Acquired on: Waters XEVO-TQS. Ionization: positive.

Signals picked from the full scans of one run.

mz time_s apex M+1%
206.299 744 1.1e7 -
435.654 744 1.1e7 -
688.220 744 1.0e7 -
542.253 745 1.2e7 -
600.256 745 1.2e7 -
135.154 745 1.1e7 -
215.328 745 1.1e7 -
279.553 746 1.2e7 -
206.043 746 1.2e7 -
604.033 746 1.2e7 -
225.061 746 1.1e7 -
109.026 746 1.1e7 -
575.864 747 1.7e7 -
57.344 747 1.4e7 -
282.307 747 1.4e7 -
577.337 747 1.3e7 -
631.946 747 1.2e7 -
163.139 747 1.1e7 -
542.509 747 1.1e7 -
604.354 747 1.1e7 -
435.333 748 1.7e7 -
80.720 748 1.3e7 -
162.819 748 1.2e7 -
194.773 748 1.1e7 -
106.016 748 1.1e7 -
108.962 749 1.3e7 -
282.499 749 1.0e7 -
165.893 750 1.3e7 -
145.336 750 1.3e7 -
165.957 750 1.2e7 -
542.125 750 1.1e7 -
113.893 751 1.3e7 -
206.107 751 1.2e7 -
109.090 751 1.1e7 -
434.949 752 1.2e7 -
604.162 752 1.2e7 -
600.448 752 1.1e7 -
239.213 752 1.1e7 -
109.218 752 1.0e7 -
151.420 753 1.4e7 -
293.064 753 1.1e7 -
395.189 753 1.1e7 -
587.452 753 1.0e7 -
600.320 753 1.0e7 -
84.690 754 1.5e7 -
778.934 754 1.0e7 -
282.371 754 1.0e7 -
80.848 755 1.2e7 -
206.171 755 1.2e7 -
542.381 755 1.1e7 -
394.933 755 1.0e7 -
82.705 756 1.2e7 -
604.290 756 1.1e7 -
434.885 756 1.0e7 -
195.093 757 1.5e7 -
68.551 757 1.4e7 -
219.362 757 1.3e7 -
176.715 757 1.1e7 -
163.139 757 1.1e7 -
179.853 758 1.2e7 -
587.196 758 1.1e7 -
587.388 758 1.0e7 -
85.267 759 1.3e7 -
120.681 759 1.1e7 -
542.253 759 1.1e7 -
117.864 760 1.1e7 -
165.764 760 1.1e7 -
81.232 760 1.1e7 -
107.297 761 1.2e7 -
99.484 761 1.1e7 -
70.537 761 1.0e7 -
663.060 762 1.9e7 -
664.149 762 1.5e7 -
664.084 762 1.5e7 -
94.681 762 1.4e7 -
663.828 762 1.2e7 -
688.476 762 1.2e7 -
129.647 762 1.2e7 -
664.020 762 1.2e7 -
662.996 763 1.6e7 -
663.700 763 1.5e7 -
107.233 763 1.3e7 -
664.276 763 1.2e7 -
664.469 763 1.1e7 -
604.097 763 1.1e7 -
121.258 763 1.1e7 -
662.932 764 1.7e7 -
117.928 764 1.4e7 -
663.764 764 1.3e7 -
663.892 764 1.2e7 -
664.341 764 1.1e7 -
395.317 764 1.1e7 -
620.359 765 1.6e7 -
620.039 765 1.5e7 -
620.423 765 1.4e7 -
620.231 765 1.3e7 -
118.248 765 1.2e7 -
395.253 765 1.2e7 -
620.487 765 1.1e7 -
282.371 765 1.1e7 -
